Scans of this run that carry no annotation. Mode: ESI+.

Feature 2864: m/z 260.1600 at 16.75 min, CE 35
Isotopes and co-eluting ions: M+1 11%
strong (>30%): 242.1494 243.1178

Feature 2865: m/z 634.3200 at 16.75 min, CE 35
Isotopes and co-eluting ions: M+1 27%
strong (>30%): 244.0616 358.2644 617.4480
medium (5-30%): 227.1814 324.1921 340.2457 341.2340 391.2263 488.2717 519.1483 532.3385 535.1376 616.3251
weak (<5%): 521.0986

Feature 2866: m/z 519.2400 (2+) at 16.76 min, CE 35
strong (>30%): 456.2098 483.3020 484.1909 501.3461 502.2889
medium (5-30%): 370.1624 371.1658 388.2868 409.9897 455.3771 474.4183 500.6854 510.0800 836.4014

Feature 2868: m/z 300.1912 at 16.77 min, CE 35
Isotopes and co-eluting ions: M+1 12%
strong (>30%): 187.0351 211.0166
medium (5-30%): 183.0245
weak (<5%): 282.1874

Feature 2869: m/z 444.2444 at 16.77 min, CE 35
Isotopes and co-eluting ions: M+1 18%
strong (>30%): 203.0489 242.0545 426.2670 427.2991
medium (5-30%): 214.1182
weak (<5%): 409.3742 436.2209

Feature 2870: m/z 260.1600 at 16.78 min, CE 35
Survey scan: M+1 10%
strong (>30%): 242.1611 243.0918

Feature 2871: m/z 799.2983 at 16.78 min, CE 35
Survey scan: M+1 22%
strong (>30%): 295.2316 684.4433 780.6089 781.5345 782.4450
medium (5-30%): 417.1390 486.5653 586.6192 598.3480 612.5602 679.3199 694.3931 718.4903 762.7492

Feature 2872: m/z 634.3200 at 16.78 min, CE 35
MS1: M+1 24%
strong (>30%): 244.0743 358.1976 617.4061
medium (5-30%): 340.2808 341.1604 391.2705 488.4152 532.3203 616.3053 625.0309
weak (<5%): 323.0195 346.0728 564.4918 599.4387

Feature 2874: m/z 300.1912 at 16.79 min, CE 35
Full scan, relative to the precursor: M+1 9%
strong (>30%): 187.0713 210.9901
medium (5-30%): 183.0823
weak (<5%): 282.1245

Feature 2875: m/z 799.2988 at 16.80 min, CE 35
strong (>30%): 295.1981
medium (5-30%): 367.1564 487.2974 511.3923 583.6511 612.6601 625.4165 649.3716 667.4005 700.8420 763.5067 780.4614 782.0897 789.5050

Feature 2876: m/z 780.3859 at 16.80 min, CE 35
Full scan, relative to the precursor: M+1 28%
strong (>30%): 437.2537 762.3943
medium (5-30%): 536.3870 554.3358 675.3953 744.3548
weak (<5%): 243.1186 419.2343

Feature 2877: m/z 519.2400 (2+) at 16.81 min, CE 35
strong (>30%): 456.2728 483.2669 484.2205 501.3005
medium (5-30%): 370.0964 371.1630 388.2661 409.8400 500.6707 502.3762 510.0794 620.5588 836.4909 837.4080

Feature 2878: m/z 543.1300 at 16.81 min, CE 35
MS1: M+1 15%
strong (>30%): 358.2659 396.1743 430.3243 525.3411 526.2798
medium (5-30%): 315.0751 340.1588 342.1964 437.1813 454.3191 498.3717 507.2344 508.2916 524.2498

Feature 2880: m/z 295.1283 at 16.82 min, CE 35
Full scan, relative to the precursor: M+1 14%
strong (>30%): 119.9646 147.9621 277.0966
medium (5-30%): 130.0233 249.1658 260.0722

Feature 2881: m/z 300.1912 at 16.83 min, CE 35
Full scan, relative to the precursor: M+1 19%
strong (>30%): 187.1337 211.0093
medium (5-30%): 183.1577
weak (<5%): 282.1404

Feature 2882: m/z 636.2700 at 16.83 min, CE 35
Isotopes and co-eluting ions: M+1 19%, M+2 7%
strong (>30%): 244.1390 324.8905 486.9705 618.3202
medium (5-30%): 245.1011 288.8976 342.2942 342.9863 358.2130 359.3206 504.9360 533.1918 617.3230 619.3860

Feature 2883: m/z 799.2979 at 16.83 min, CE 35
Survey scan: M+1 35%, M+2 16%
strong (>30%): 295.1435 780.3364 781.3812
medium (5-30%): 324.9614 486.7238 567.2784 630.4160 649.2645 664.3062 665.2580 666.5482 684.3671 698.8100 763.3305

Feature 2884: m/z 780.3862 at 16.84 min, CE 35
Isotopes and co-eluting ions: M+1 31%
strong (>30%): 437.2875 762.4000
medium (5-30%): 243.1452 536.3526 554.4666 675.3948 744.2970
weak (<5%): 419.3035 718.3795

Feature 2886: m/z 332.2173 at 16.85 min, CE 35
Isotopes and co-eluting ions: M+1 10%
strong (>30%): 213.0071 314.2443
medium (5-30%): 185.0996 243.0789

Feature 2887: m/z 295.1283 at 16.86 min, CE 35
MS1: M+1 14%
strong (>30%): 119.9690 147.9966 277.1102
medium (5-30%): 130.0277 249.0840 260.1478
weak (<5%): 285.9817

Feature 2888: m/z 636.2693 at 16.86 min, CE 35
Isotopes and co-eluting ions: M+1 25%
strong (>30%): 324.9791 486.8914
medium (5-30%): 244.1957 245.0847 270.8518 341.2583 343.0878 358.2628 359.2524 468.7803 568.8543 617.6724 618.4171
weak (<5%): 517.3417

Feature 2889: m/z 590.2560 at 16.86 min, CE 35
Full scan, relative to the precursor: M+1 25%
strong (>30%): 258.0859 276.1694 315.1645 444.2883 571.4323 572.3886 573.3587
medium (5-30%): 223.0915 240.0835 298.1879 427.2791 554.3931 555.4659 556.3074

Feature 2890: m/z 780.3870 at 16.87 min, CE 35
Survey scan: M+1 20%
strong (>30%): 437.3224
medium (5-30%): 762.4973
weak (<5%): 332.2943 338.2512 419.4280 536.2264 554.2135 675.5687 731.0871 744.5054 771.0621

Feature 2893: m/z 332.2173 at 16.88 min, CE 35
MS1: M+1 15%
strong (>30%): 213.0197 314.2337
medium (5-30%): 185.1506 243.0219
weak (<5%): 322.9877

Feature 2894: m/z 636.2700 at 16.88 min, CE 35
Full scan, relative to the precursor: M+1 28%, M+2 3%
strong (>30%): 325.0330 486.4993 487.1007 618.3320
medium (5-30%): 244.1620 245.2425 324.3434 342.9660 358.2338 359.1432 490.1868 504.8302 533.1201 619.4496

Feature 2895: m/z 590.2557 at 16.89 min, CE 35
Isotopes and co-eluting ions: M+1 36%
strong (>30%): 258.0943 276.1181 315.1490 444.2256 572.4706 573.3976
medium (5-30%): 223.0422 240.0090 298.0688 427.1321 554.6245 555.3054 556.2128 571.3461

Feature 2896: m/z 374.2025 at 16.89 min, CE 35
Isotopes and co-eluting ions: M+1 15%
strong (>30%): 243.0475 356.2146 357.1662
medium (5-30%): 225.9763 339.2707 340.2339 364.8477
weak (<5%): 329.3371 338.6504 365.9148

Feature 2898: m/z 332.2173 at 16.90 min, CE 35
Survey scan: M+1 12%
strong (>30%): 213.1131 314.2200
medium (5-30%): 185.1263 243.1397
weak (<5%): 322.9921

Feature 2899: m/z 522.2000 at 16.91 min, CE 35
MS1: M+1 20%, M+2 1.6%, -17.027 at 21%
strong (>30%): 486.8853 504.7612
medium (5-30%): 324.9257 342.8643 373.1760 486.2381 503.2759 503.9210 513.4535
weak (<5%): 162.8007 485.2604

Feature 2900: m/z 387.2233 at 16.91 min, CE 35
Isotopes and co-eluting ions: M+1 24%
strong (>30%): 203.1530
medium (5-30%): 187.1164 254.0595 272.0105 369.2294 377.8192 378.9418
weak (<5%): 372.1177

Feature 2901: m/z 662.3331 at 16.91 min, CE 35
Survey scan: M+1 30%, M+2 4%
strong (>30%): 436.2756 443.2669 644.3099 645.4084
medium (5-30%): 400.1402 401.2376 418.1615 419.2650 476.3492 539.2704 549.3166 557.2524 626.3458 627.3771

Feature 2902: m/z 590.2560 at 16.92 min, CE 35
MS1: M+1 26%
strong (>30%): 258.0781 276.1623 315.1224 444.3079 572.4875 573.3854
medium (5-30%): 240.0164 241.0801 298.1835 427.1804 443.2425 555.2468 556.3494 571.4497

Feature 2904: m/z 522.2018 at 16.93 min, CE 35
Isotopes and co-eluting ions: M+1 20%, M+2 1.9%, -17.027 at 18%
strong (>30%): 486.8438 504.7745
medium (5-30%): 325.0476 342.9485 373.1950 503.3842 504.0349
weak (<5%): 324.4047 485.4877

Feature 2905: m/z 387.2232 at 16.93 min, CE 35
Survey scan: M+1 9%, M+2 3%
strong (>30%): 203.1356
medium (5-30%): 187.0570 254.1482 271.9867 369.2820 378.2895
weak (<5%): 183.1781 215.1919 370.2840

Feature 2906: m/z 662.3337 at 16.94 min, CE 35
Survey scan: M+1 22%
strong (>30%): 418.2030 436.2728 644.3880 645.3663
medium (5-30%): 400.2188 419.2639 425.1517 443.2168 476.2190 539.3193 549.3323 557.2172 626.2783 627.4118

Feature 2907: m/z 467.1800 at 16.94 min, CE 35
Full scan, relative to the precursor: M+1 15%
strong (>30%): 320.2081 431.1721 449.1400
medium (5-30%): 205.0264 217.0067 263.1236 284.0645 302.1573 364.2663 403.1712 458.0754
weak (<5%): 277.1344 334.1218 385.1732

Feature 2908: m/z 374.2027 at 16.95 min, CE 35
strong (>30%): 243.0963 356.3838 357.1904
medium (5-30%): 226.0037 339.2258 340.0694 364.9134
weak (<5%): 227.9819

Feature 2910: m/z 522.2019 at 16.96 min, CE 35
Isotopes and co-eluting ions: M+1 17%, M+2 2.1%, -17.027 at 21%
strong (>30%): 324.8154 486.3738 487.0384 504.7880
medium (5-30%): 342.7704 503.5283
weak (<5%): 373.1611 388.3230 468.5010

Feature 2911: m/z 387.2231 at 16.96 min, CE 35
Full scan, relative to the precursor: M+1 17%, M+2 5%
strong (>30%): 203.1172
medium (5-30%): 187.1110 253.9901 271.9756 369.2945 378.0843
weak (<5%): 215.1187 217.0671 370.2449 371.3257 378.7915

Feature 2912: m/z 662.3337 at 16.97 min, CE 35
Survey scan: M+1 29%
strong (>30%): 436.1835 443.2062 644.3288 645.3543
medium (5-30%): 400.2282 418.2271 419.2925 425.2758 476.2663 539.2734 540.3042 557.2537 626.3847 627.3338

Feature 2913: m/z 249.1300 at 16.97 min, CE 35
strong (>30%): 149.9473
medium (5-30%): 201.1637 203.0973 230.9946
weak (<5%): 172.9270 240.2902

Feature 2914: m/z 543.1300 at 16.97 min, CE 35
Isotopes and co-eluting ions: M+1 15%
strong (>30%): 358.1403 430.2957 524.6585 526.3162
medium (5-30%): 315.0964 340.1808 396.1080 411.2062 444.4428 454.2607 498.3542 508.3832 525.5606 533.9910

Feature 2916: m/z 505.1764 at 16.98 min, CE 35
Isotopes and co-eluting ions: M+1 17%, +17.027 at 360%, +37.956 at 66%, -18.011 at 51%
strong (>30%): 226.0780 243.1149 486.2361 487.3024 488.3670
medium (5-30%): 263.1676 320.2258 339.1881 357.3734 358.2787 386.9232 429.4464 468.5157 496.1000

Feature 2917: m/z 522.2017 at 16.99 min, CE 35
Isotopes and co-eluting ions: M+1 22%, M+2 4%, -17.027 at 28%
strong (>30%): 487.7919 505.5922 513.9223
medium (5-30%): 325.9139 374.2271 409.2588 435.4109 436.3202 447.2067 477.2682 486.2522 504.4152 506.3240 514.9256

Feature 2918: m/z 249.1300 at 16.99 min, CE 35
strong (>30%): 149.9506
medium (5-30%): 201.1519 203.0579 230.9416

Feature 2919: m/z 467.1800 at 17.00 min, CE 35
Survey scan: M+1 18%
strong (>30%): 320.2242 431.2061 449.1555
medium (5-30%): 205.0756 263.1178 302.1846 385.1594 403.1512 457.7158
weak (<5%): 217.0630 284.0622 303.1157 338.1435 458.6933

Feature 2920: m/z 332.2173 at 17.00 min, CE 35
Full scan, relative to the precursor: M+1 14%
strong (>30%): 202.0109 315.1547 316.0956
medium (5-30%): 185.1221 213.0960 214.0919 242.9201 244.1190 298.1340 324.0751
weak (<5%): 270.1488

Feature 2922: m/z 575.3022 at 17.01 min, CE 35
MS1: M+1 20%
strong (>30%): 349.2295 443.2228 557.3471
medium (5-30%): 217.0814 313.1350 331.1511 342.2708 425.3088 539.3013 540.3732 556.6821 558.3260
weak (<5%): 227.1121 234.1916

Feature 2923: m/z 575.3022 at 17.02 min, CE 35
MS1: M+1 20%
strong (>30%): 349.1304 443.2397 557.2757 558.3116
medium (5-30%): 217.0908 313.1376 331.1567 332.1998 342.1663 350.2370 425.1896 444.2420 540.3015 559.3339

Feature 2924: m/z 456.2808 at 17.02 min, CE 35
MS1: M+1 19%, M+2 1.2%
strong (>30%): 244.1380
medium (5-30%): 245.1667

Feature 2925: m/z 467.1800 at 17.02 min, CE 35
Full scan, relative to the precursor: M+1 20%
strong (>30%): 320.1760 431.1588 449.2249
medium (5-30%): 205.0965 263.0745 302.0988 364.3402 403.2777 448.4132 457.8000
weak (<5%): 217.2067 284.0652 303.2288

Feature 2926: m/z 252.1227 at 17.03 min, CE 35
strong (>30%): 206.0607
medium (5-30%): 164.9604

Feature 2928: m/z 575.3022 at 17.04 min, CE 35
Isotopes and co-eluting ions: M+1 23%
strong (>30%): 349.1177 443.2269 557.2783
medium (5-30%): 216.9955 313.1514 330.2869 331.2122 342.2637 415.2036 425.2367 539.3423 558.3766
weak (<5%): 227.1774 234.1471

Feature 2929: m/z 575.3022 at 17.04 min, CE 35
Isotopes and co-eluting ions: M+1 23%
strong (>30%): 349.1431 443.2096 557.3344 558.3075
medium (5-30%): 216.9660 227.0404 234.1824 313.1434 331.1389 332.2060 342.2841 350.2368 425.2339 444.2379

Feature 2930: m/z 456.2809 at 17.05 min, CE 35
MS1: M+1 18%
strong (>30%): 244.1023
medium (5-30%): 245.1394

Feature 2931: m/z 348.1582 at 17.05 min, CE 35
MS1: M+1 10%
strong (>30%): 199.0564 247.1041 330.0141
medium (5-30%): 150.0306 171.0327 304.2239 311.9065 339.4044
weak (<5%): 154.9976 216.1179

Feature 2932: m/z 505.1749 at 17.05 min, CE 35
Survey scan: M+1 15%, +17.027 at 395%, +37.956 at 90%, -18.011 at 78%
strong (>30%): 486.3394 487.2527 488.3197
medium (5-30%): 226.2194 243.1091 258.1318 276.2778 320.2870 357.1878 358.2726 414.9084 468.3015 469.3712 495.3316

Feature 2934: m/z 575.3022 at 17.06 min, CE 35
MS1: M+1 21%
strong (>30%): 349.1761 443.2524 557.3096
medium (5-30%): 217.0346 226.9523 234.0990 331.0857 342.3113 425.1270 558.2941
weak (<5%): 313.1560 330.0791 539.3155 540.2823

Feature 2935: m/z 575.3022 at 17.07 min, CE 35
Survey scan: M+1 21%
strong (>30%): 349.1430 443.2235 557.3231 558.3047
medium (5-30%): 217.0139 227.0492 313.1314 331.1181 332.1787 342.1565 350.1735 425.1438 444.2841 540.3502

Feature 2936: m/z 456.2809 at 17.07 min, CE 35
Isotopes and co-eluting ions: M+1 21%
strong (>30%): 244.1427
medium (5-30%): 245.1252

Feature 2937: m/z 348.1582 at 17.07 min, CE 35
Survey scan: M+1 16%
strong (>30%): 199.0559 247.1564 330.3378
medium (5-30%): 150.0179 171.0926 304.2333 312.1834 329.7358 338.9049 339.8058
weak (<5%): 132.9346 154.9724 180.9497

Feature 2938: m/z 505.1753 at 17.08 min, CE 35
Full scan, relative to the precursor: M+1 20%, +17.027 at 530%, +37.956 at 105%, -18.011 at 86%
strong (>30%): 486.3986 487.3438
medium (5-30%): 209.1529 226.0824 243.2035 276.2868 320.3216 357.1395 358.1818 359.1224 469.4496 488.3966 492.5956 495.6641

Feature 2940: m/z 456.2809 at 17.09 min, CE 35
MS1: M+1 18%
strong (>30%): 244.0948

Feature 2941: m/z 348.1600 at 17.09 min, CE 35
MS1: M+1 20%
strong (>30%): 198.9900 247.1670 330.2692
medium (5-30%): 132.9441 150.0329 155.0245 171.1007 304.2645 339.1812
weak (<5%): 180.9355 216.1408 312.2567

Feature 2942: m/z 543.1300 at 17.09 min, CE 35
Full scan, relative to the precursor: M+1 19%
strong (>30%): 358.1608 526.2402
medium (5-30%): 315.2234 343.1060 396.1544 413.1418 430.1040 434.8265 444.1823 454.2677 463.9712 512.1889 524.2657 525.3023

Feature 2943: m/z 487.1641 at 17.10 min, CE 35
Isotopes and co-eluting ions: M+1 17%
strong (>30%): 244.1460 324.8111 371.1635 372.1497 443.3050 469.3580 470.4500 475.5302
medium (5-30%): 162.8783 226.2011 227.1369 317.2751 406.2006 478.5766

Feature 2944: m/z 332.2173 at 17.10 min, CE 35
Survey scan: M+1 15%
strong (>30%): 202.0228 214.0344 315.1396 316.1988
medium (5-30%): 212.9921 244.1226
weak (<5%): 184.9517 186.1782 243.1406 297.9781

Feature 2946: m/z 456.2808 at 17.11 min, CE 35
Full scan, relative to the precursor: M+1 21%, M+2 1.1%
strong (>30%): 244.1087

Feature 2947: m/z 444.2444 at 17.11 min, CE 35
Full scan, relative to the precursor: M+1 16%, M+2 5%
strong (>30%): 203.1190 242.0881 426.2925 427.3268
weak (<5%): 197.0825 214.1582

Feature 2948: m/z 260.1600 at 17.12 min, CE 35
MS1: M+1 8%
strong (>30%): 242.1362 243.0787

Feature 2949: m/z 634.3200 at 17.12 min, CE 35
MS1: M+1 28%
strong (>30%): 244.1856 358.1352 616.3764 617.4178
medium (5-30%): 227.1513 340.3699 341.2194 391.2824 488.2853 532.1863 615.4478 626.0001
weak (<5%): 471.2272 502.4668

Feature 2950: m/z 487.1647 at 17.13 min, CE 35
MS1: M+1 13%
strong (>30%): 244.1475 341.3248 371.2775 468.3999 469.3272 470.3380 477.8365
medium (5-30%): 227.0794 260.2222 261.3170 316.7218 340.3034 355.1658 438.0240

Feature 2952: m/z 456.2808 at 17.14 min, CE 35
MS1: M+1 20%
strong (>30%): 244.1396

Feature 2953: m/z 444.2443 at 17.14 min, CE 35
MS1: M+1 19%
strong (>30%): 203.0517 242.0901 426.2271 427.2575
medium (5-30%): 214.0823 435.1809
weak (<5%): 224.0494 224.9552 288.2899 409.2792

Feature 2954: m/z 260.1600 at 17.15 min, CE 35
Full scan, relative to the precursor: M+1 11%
strong (>30%): 242.1767 243.0998

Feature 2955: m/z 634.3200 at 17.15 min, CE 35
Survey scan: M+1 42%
strong (>30%): 244.1831 358.1334 617.2875
medium (5-30%): 277.1684 324.1815 341.0664 391.2285 450.8902 499.1210 517.2817 521.3044 532.1520 542.7133 616.3616

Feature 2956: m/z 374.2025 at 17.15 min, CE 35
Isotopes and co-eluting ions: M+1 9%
strong (>30%): 243.0823 356.2827 357.2079
medium (5-30%): 225.9335 339.2455 340.0642 365.2263
weak (<5%): 132.0613 362.4314

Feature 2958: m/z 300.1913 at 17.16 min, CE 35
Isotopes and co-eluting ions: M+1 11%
strong (>30%): 187.0528 210.9946
medium (5-30%): 183.0643 282.1258

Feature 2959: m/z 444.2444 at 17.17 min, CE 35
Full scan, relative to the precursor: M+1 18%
strong (>30%): 203.0781 242.1129 426.2760 427.2577
medium (5-30%): 214.0540 225.0125 230.1352 435.6897
weak (<5%): 245.9364 409.4370 434.9446

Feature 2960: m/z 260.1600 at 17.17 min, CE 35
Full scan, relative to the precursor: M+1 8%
strong (>30%): 242.1526 243.0803

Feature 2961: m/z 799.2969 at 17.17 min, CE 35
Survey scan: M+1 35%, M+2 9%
strong (>30%): 295.0542 781.4132
medium (5-30%): 469.2480 487.4404 538.6721 547.1722 635.7171 653.1275 679.9279 683.5623 684.4705 708.5648 745.3511 780.1680

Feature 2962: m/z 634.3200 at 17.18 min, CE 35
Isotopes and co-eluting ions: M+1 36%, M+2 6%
strong (>30%): 244.1796 358.2714 617.3487
medium (5-30%): 340.3326 341.2639 391.2917 488.2690 532.1373 585.0549 616.3173
weak (<5%): 277.1163 598.5325 599.3605 615.4410

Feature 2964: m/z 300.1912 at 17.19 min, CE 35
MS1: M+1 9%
strong (>30%): 187.0260 211.0205
medium (5-30%): 183.0269

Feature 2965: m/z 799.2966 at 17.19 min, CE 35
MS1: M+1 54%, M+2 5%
strong (>30%): 295.3443 595.3859 683.2071
medium (5-30%): 418.3973 422.4414 471.6560 490.8799 527.8574 549.8943 653.7083 658.2173 662.3019 735.3050 782.5388

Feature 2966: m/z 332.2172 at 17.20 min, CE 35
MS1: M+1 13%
strong (>30%): 202.0408 214.0942 315.1321 316.1147
medium (5-30%): 213.0569 242.9825 244.0589 298.0333
weak (<5%): 173.9187 185.0494 270.1848

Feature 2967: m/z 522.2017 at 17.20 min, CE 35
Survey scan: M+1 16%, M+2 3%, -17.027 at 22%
strong (>30%): 487.2888 488.0029 505.1765 505.8664 514.1321
medium (5-30%): 294.1638 325.7562 332.0967 343.0020 344.2116 435.4571 486.4061 504.1678 514.9241

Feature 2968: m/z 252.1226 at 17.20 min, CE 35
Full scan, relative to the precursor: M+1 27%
strong (>30%): 206.0881
medium (5-30%): 165.0419
weak (<5%): 242.8160

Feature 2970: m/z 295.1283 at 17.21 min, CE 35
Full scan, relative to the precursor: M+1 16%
strong (>30%): 120.0292 147.9394 277.0965
medium (5-30%): 130.0202 249.1335 260.1102
weak (<5%): 101.9725

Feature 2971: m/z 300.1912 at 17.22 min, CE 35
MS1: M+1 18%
strong (>30%): 187.0428 211.0980
medium (5-30%): 183.0953
weak (<5%): 282.1372

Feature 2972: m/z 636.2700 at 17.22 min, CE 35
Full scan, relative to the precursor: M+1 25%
strong (>30%): 324.9853 486.9183
medium (5-30%): 244.1718 245.1993 288.8892 323.7651 342.3874 358.3229 359.2050 486.0596 504.9048 617.3172 618.4562 627.4423

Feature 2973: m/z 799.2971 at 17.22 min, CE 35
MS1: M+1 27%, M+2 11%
strong (>30%): 295.1185
medium (5-30%): 324.9197 444.7310 486.8362 487.8639 507.9257 546.9791 599.2098 612.5786 637.3843 701.2619 709.3290 781.4162 782.3964

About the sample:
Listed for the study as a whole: food metagenome, blank sample
MS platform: LTQ-FT (Thermo Fisher Scientific)
Sample: food: Natto; organism: food metagenome
Study: Untargeted metabolome analysis of foods using LC-MS (1)
Accession: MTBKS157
